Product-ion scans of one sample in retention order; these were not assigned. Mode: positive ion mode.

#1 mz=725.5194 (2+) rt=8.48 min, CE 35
133.085 93
173.460 100
177.112 27
197.080 53
199.125 18
221.138 31
265.164 12
353.217 12
429.372 19
717.507 15

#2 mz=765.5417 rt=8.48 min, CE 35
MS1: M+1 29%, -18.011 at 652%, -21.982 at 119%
85.062 2
243.062 5
441.781 2
603.996 2
617.887 2
659.850 2
691.505 6
705.523 4
733.518 15
765.543 100

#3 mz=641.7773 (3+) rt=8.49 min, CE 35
173.455 47
173.465 100
177.112 36
221.138 25
241.216 25
292.300 26
334.125 22
415.254 33
578.547 32
1737.314 21

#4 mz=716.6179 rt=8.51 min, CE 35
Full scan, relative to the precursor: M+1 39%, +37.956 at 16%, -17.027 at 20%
89.060 10
95.086 5
109.102 5
121.102 4
133.087 7
135.118 6
147.118 10
161.133 10
243.212 5
369.355 100

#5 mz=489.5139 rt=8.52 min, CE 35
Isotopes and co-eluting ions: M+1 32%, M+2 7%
89.059 100
104.879 51
113.056 48
120.033 51
189.224 50
212.059 49
237.824 52

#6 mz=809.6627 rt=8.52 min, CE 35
95.085 25
126.133 34
170.117 52
184.943 35
257.971 36
335.270 44
363.299 39
437.858 36
780.259 48
809.651 100

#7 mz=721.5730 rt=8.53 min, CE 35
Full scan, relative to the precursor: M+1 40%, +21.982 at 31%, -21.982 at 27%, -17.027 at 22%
88.022 1
109.101 1
148.026 1
293.296 2
353.206 2
353.232 41
469.367 3
507.036 1
676.482 4
721.579 100

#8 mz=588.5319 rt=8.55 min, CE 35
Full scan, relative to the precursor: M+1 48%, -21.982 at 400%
173.464 3
588.531 100

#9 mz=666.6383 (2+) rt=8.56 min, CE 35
133.086 10
147.356 8
147.365 4
173.458 14
173.467 5
221.138 4
240.003 3
311.273 5
311.294 100
666.637 87

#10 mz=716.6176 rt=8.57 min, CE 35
89.060 10
109.102 7
133.087 8
135.117 7
147.118 9
161.133 11
175.149 5
177.113 4
369.355 100
503.309 5

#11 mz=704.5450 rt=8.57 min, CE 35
87.044 5
89.060 21
90.063 3
120.100 2
133.087 17
164.094 78
177.113 8
221.139 3
648.156 2
704.552 100

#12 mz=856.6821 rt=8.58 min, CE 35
142.893 72
170.128 59
183.825 60
197.081 100
213.245 62
237.278 86
324.718 67
443.771 77
515.280 86
683.641 76

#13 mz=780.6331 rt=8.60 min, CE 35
135.117 39
173.124 43
176.850 40
218.193 48
222.859 47
227.127 100
374.162 49
575.503 70
745.593 56
780.626 92

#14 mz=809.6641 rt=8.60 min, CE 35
123.977 13
206.801 15
262.252 48
263.255 26
264.268 100
265.271 29
569.205 16
629.605 43
680.544 18
791.654 41

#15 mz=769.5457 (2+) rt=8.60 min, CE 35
133.085 64
173.457 100
173.467 36
177.112 32
221.138 17
341.343 12
682.548 7
761.534 12
769.542 13
1345.962 11

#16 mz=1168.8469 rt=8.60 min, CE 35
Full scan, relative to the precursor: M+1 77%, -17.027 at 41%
133.086 100
238.004 46
267.012 37
289.835 40
588.532 77
664.541 42
817.391 45
963.245 51
1061.713 53
1152.836 54

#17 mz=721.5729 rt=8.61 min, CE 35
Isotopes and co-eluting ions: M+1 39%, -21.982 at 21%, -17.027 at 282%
292.294 1
293.297 8
353.233 38
479.208 2
498.389 1
676.483 4
703.651 2
721.580 100

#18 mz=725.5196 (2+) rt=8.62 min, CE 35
133.086 100
147.360 35
147.371 16
173.456 39
173.465 47
177.112 43
221.137 17
265.164 16
341.342 19
1169.850 15

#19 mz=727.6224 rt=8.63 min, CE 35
89.060 16
109.101 8
163.112 13
165.092 65
429.376 62
447.387 19
681.623 11
691.607 18
709.617 39
727.627 100

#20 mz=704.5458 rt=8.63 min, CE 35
83.086 3
85.101 3
87.044 6
89.060 30
95.086 3
117.091 3
133.087 17
164.094 68
177.113 8
704.552 100

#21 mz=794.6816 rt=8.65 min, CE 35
100.960 57
120.889 72
131.174 66
140.937 66
204.007 88
333.667 100

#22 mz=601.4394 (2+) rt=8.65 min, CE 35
117.091 13
133.085 57
173.459 100
177.112 25
199.125 11
416.258 14
417.259 19
532.016 10
1180.548 10
1189.910 11

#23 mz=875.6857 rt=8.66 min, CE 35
190.085 7
203.106 7
368.322 6
456.383 64
601.435 15
619.445 100
694.612 31
839.666 12
857.674 69
875.692 15

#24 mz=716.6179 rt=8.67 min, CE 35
89.060 14
95.086 8
109.101 7
133.086 14
147.118 10
161.133 11
175.149 6
177.113 6
369.354 100
503.310 6

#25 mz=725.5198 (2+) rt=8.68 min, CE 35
133.085 100
173.458 91
173.467 26
177.112 56
221.138 32
341.341 25
385.367 14
717.506 13
725.521 23
1004.619 13

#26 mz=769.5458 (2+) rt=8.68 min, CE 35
131.070 14
133.085 100
173.463 75
177.112 49
199.124 13
221.138 36
341.341 16
385.367 16
761.533 19
769.544 33

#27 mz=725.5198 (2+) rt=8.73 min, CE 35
133.085 100
134.089 18
173.456 54
173.466 52
177.112 37
221.138 27
243.151 17
367.337 18
369.351 24
577.518 18

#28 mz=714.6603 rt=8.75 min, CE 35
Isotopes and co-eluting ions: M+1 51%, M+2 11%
85.101 57
113.060 100
133.087 38
251.048 48
283.264 48
307.111 39
369.355 70
441.324 84
475.299 45
551.506 81

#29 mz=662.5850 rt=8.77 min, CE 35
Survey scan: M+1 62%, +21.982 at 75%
89.059 1
133.086 1
328.192 1
330.811 1
444.920 1
531.665 1
644.582 1
662.586 100

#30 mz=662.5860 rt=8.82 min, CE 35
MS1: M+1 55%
136.898 1
173.461 6
644.577 1
662.586 100

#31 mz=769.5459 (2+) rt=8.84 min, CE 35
133.086 100
173.458 94
173.468 21
177.112 45
199.125 12
221.138 15
341.341 17
725.603 11
761.533 15
1048.650 10

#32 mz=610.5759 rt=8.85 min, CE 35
236.237 3
281.295 24
282.279 99
299.305 19
309.326 23
310.310 100
327.337 17
355.070 2
565.566 95
574.556 3

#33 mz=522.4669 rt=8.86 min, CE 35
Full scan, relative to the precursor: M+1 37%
504.456 100
522.466 97

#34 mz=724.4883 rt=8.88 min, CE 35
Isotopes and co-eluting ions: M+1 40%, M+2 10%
343.058 12
399.121 22
455.184 33
511.178 3
511.200 2
511.246 100
567.309 36
623.372 29
679.435 8

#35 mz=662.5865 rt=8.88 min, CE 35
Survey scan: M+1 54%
136.037 1
207.104 1
644.579 1
662.586 100

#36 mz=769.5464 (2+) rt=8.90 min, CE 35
133.085 91
173.461 100
177.112 41
199.125 10
221.138 18
265.165 10
341.342 21
761.531 20
1136.680 10
1256.890 12

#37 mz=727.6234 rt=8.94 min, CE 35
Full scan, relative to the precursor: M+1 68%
89.059 6
135.080 8
163.111 10
165.091 70
177.091 6
191.106 7
429.372 100
447.382 60
709.610 16
727.616 65

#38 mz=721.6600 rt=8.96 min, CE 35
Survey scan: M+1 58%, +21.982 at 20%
165.092 7
293.268 3
293.276 3
293.297 100
721.664 10

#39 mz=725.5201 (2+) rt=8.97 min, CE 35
133.086 100
173.457 67
173.467 32
177.112 61
199.125 19
221.138 44
341.342 19
385.369 21
429.374 17
725.518 30

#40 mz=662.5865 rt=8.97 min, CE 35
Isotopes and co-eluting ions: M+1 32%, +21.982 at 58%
154.060 1
386.213 1
644.578 2
662.586 100

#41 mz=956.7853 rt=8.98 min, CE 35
139.040 65
159.059 74
167.870 67
192.231 79
394.152 89
543.959 100

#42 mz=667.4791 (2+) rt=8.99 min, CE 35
133.086 66
147.339 16
147.359 49
173.461 100
177.112 29
265.252 15
279.038 15
311.294 23
639.257 15
669.412 18

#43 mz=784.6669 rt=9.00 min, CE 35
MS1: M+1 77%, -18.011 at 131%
145.824 31
200.776 30
286.152 30
290.181 38
302.095 33
318.309 31
551.688 33
595.925 36
721.610 62
784.674 100

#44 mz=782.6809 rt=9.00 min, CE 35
113.025 52
117.899 44
122.165 47
130.073 53
134.837 50
139.938 65
295.985 73
376.909 77
509.385 79
782.678 100

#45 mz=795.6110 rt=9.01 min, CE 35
152.088 12
153.894 13
161.132 14
184.073 35
265.272 17
299.360 16
322.369 15
370.666 20
408.650 17
795.612 100

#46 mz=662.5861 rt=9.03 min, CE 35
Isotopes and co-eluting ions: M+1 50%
173.460 2
644.575 2
662.586 100

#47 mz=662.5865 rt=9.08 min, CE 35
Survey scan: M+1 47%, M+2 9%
173.461 4
644.576 2
662.586 100

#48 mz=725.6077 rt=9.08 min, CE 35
85.102 11
87.044 15
89.060 100
117.091 13
133.087 54
165.092 8
177.113 25
221.140 17
279.233 7
429.377 18

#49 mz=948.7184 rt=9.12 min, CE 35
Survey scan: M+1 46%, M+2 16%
133.086 100
177.112 61
301.343 32
413.223 37
607.618 65
797.576 37
810.396 38
891.097 39
931.325 33
932.696 79

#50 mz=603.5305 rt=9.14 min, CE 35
81.070 52
89.059 60
133.086 39
192.803 35
262.814 32
361.256 32
461.907 32
504.329 41
585.572 38
603.532 100

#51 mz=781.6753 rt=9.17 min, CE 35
95.085 53
185.947 52
340.293 71
351.343 54
406.349 53
482.390 93
581.487 51
604.535 64
709.173 58
781.675 100

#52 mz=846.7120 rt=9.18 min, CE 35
168.140 26
184.933 30
283.263 32
322.801 29
334.241 53
351.153 36
573.231 41
604.484 100
622.493 41
710.272 32

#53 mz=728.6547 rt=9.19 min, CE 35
165.091 42
252.268 7
263.200 6
264.204 5
264.268 6
282.279 100
300.289 26
682.620 7
692.604 7
710.615 42

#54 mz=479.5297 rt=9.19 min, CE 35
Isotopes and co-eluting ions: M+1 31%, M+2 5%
173.464 2
479.529 100

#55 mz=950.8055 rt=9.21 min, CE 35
236.946 39
245.287 42
355.726 41
493.388 78
533.419 46
603.534 100
609.048 39
618.423 51
717.692 39
933.696 48

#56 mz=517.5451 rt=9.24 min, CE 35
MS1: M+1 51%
517.371 1
517.453 1
517.544 100

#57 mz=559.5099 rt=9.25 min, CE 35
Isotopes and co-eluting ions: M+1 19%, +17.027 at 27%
73.082 3
89.059 6
121.032 11
331.266 61
349.278 5
350.280 3
351.960 3
529.505 3
541.545 52
559.507 100

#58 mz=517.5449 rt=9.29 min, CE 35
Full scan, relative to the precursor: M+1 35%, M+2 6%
517.371 1
517.453 1
517.544 100
517.618 1

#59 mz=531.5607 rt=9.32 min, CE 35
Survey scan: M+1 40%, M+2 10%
107.049 1
149.060 1
318.921 1
453.860 1
531.560 100

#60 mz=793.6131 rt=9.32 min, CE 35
184.073 89
236.149 88
260.190 82
300.910 78
327.001 84
436.772 87
446.022 87
493.391 100
539.380 87
678.598 100

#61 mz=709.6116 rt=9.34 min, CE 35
383.144 20
384.147 19
439.206 20
440.210 30
495.270 37
496.273 78
552.335 39
608.398 56
664.462 100
709.618 18

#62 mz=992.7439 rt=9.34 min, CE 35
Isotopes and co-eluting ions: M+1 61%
188.110 69
262.722 78
354.298 78
364.975 73
476.742 82
496.727 100
567.475 75
690.399 82
712.199 82
966.507 97

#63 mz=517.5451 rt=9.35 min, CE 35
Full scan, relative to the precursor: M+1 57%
173.459 3
517.545 100

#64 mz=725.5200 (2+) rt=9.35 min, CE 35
133.086 70
165.091 34
173.463 98
177.112 36
429.372 67
453.357 53
681.617 33
691.599 33
709.611 100
727.617 74

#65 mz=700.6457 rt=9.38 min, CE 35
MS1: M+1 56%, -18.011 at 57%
89.060 9
264.270 19
265.254 9
282.281 40
300.292 10
444.387 21
646.617 10
664.628 30
682.638 100
700.651 24

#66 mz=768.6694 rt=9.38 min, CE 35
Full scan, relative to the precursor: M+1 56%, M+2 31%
109.101 83
384.352 60
404.424 62
404.455 64
468.376 62
469.382 100
494.392 64
522.283 52
578.521 62
579.524 97

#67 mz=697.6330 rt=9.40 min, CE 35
89.060 44
109.097 36
113.059 100
165.091 83
173.080 46
549.773 36
595.161 40
622.190 35
627.614 38
635.053 38

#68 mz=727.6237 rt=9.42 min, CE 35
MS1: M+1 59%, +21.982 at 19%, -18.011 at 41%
165.092 18
251.165 20
413.307 11
425.308 13
429.376 13
431.319 12
681.622 26
691.607 27
709.618 100
727.628 53

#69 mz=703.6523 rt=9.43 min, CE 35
85.101 14
87.044 22
89.060 100
133.087 69
177.113 33
199.126 11
221.139 15
685.648 43
686.519 10
703.661 12

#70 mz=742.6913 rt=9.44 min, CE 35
165.090 20
263.200 11
264.203 11
468.376 7
530.500 7
678.629 8
679.602 6
696.636 12
706.621 20
724.631 100

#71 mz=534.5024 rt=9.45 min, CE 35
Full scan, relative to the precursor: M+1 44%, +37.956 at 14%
89.059 1
133.085 1
177.112 1
516.532 1
534.502 100

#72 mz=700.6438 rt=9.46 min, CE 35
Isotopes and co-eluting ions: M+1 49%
95.086 5
252.270 6
264.270 23
265.254 8
282.281 40
300.292 12
646.617 11
664.628 27
682.639 100
700.650 22

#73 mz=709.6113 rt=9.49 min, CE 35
383.143 23
384.147 23
439.206 26
440.210 40
495.269 37
496.273 86
552.335 41
608.398 67
664.461 100
709.621 30

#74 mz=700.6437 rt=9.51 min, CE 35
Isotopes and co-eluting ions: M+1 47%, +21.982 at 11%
95.086 6
252.270 5
264.270 18
282.281 34
300.292 10
376.324 7
646.617 12
664.628 25
682.638 100
700.649 25

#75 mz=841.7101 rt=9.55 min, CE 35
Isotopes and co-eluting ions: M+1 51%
124.999 5
184.073 100
264.268 5
276.268 7
277.272 4
496.558 3
643.622 7
661.630 3
823.687 7
841.714 10

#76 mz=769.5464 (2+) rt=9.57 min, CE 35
133.086 100
147.353 16
147.364 18
173.463 44
177.112 53
221.138 24
677.531 17
761.531 15
1169.851 15
1301.927 14

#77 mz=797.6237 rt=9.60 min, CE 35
133.085 9
184.073 24
250.021 8
284.283 8
289.832 8
312.889 8
515.371 11
536.697 9
544.263 9
797.628 100

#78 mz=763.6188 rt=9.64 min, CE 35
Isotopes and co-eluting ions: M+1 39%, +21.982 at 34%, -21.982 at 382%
165.090 3
228.940 2
255.279 3
335.341 51
357.751 2
429.243 2
469.365 4
705.616 3
745.610 4
763.619 100

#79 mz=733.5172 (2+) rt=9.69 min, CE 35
133.085 100
147.330 27
147.341 31
147.350 27
147.360 82
173.457 97
173.466 49
177.112 56
735.533 38
1459.587 29

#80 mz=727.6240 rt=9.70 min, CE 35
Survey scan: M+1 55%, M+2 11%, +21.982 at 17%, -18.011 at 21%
89.060 11
165.092 14
235.098 19
261.150 11
279.161 24
319.265 13
413.306 13
691.606 27
709.617 100
727.627 28

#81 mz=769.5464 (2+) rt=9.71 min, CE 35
133.086 100
147.361 22
173.461 56
177.112 58
199.125 13
221.138 29
309.191 14
761.028 14
769.549 37
1300.932 13

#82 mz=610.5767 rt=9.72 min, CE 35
89.060 24
282.279 89
285.009 22
298.267 23
309.326 21
310.310 87
311.295 21
355.070 26
565.565 62
592.601 100

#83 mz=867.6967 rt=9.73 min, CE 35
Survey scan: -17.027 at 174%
195.008 19
283.289 18
284.216 18
343.863 19
439.405 100
529.867 19
587.397 19
629.493 18
664.833 21
867.690 49

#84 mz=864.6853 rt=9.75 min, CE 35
133.086 100
177.112 66
187.075 44
225.090 42
240.900 46
259.154 43
318.812 47
452.017 47
458.057 47
679.413 65

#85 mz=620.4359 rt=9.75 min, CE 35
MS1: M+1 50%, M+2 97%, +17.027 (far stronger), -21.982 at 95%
89.059 78
133.086 72
177.112 36
227.200 42
233.190 25
239.148 23
277.216 53
330.724 22
603.409 51
620.440 100

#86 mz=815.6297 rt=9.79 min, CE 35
124.999 5
184.073 100

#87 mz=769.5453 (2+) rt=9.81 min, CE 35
133.085 53
173.462 100
177.112 21
199.125 10
221.138 14
341.339 9
397.242 7
761.535 11
769.550 8
1291.493 8

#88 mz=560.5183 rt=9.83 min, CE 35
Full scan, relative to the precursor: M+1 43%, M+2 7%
542.440 1
560.518 100

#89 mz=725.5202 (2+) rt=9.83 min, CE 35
165.091 10
197.080 100
279.158 10
369.352 12
370.355 21
429.373 12
691.602 14
709.612 61
727.563 47
727.636 38

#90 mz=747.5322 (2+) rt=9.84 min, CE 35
173.457 5
749.545 100
749.606 17
749.698 2

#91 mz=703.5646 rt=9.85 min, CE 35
85.102 15
87.044 24
89.060 100
117.091 10
133.087 68
177.113 31
199.126 7
221.140 19
335.222 29
703.567 90

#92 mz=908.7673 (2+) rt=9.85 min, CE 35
173.461 17
194.138 15
256.094 8
274.104 10
299.061 9
355.069 11
359.028 8
429.088 13
431.086 12
908.764 100

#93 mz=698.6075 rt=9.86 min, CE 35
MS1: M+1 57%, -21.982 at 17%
81.070 8
83.086 6
95.086 7
109.102 9
121.102 7
135.117 11
147.118 14
161.133 12
175.149 9
369.355 100

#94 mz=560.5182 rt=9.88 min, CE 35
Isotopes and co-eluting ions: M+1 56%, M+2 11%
147.361 1
173.462 2
449.401 1
542.439 1
560.518 100

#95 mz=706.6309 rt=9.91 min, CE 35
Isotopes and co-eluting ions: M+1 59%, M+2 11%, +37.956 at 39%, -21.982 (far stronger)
173.465 2
706.631 100

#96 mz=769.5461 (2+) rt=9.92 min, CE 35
133.085 20
173.454 7
173.463 29
177.112 10
221.137 7
341.339 6
441.282 45
442.284 8
677.531 100
678.534 27

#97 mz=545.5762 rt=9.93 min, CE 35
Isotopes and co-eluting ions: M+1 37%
545.365 1
545.477 1
545.576 100
545.675 1

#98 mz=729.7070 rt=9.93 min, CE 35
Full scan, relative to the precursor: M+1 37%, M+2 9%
252.270 6
264.270 23
265.254 7
282.281 46
300.291 15
384.387 4
648.633 19
666.644 100
684.654 70
711.626 6

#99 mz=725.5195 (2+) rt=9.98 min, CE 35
133.086 100
147.358 14
173.461 35
177.112 53
199.125 14
221.138 27
341.341 13
717.510 16
725.520 22
872.540 11

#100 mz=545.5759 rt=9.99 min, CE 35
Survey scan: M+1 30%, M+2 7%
173.462 2
545.576 100

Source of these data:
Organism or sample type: Homo sapiens
Instrument: Obitrap ID-X Tribrid
Study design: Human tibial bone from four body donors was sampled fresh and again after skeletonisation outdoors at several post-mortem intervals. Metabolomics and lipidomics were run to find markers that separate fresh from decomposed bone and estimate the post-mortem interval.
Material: tibial bone
Clinical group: deceased body donor
Time: 219 days post-mortem
Method: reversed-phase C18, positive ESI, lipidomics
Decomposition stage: Skeletonised
Project: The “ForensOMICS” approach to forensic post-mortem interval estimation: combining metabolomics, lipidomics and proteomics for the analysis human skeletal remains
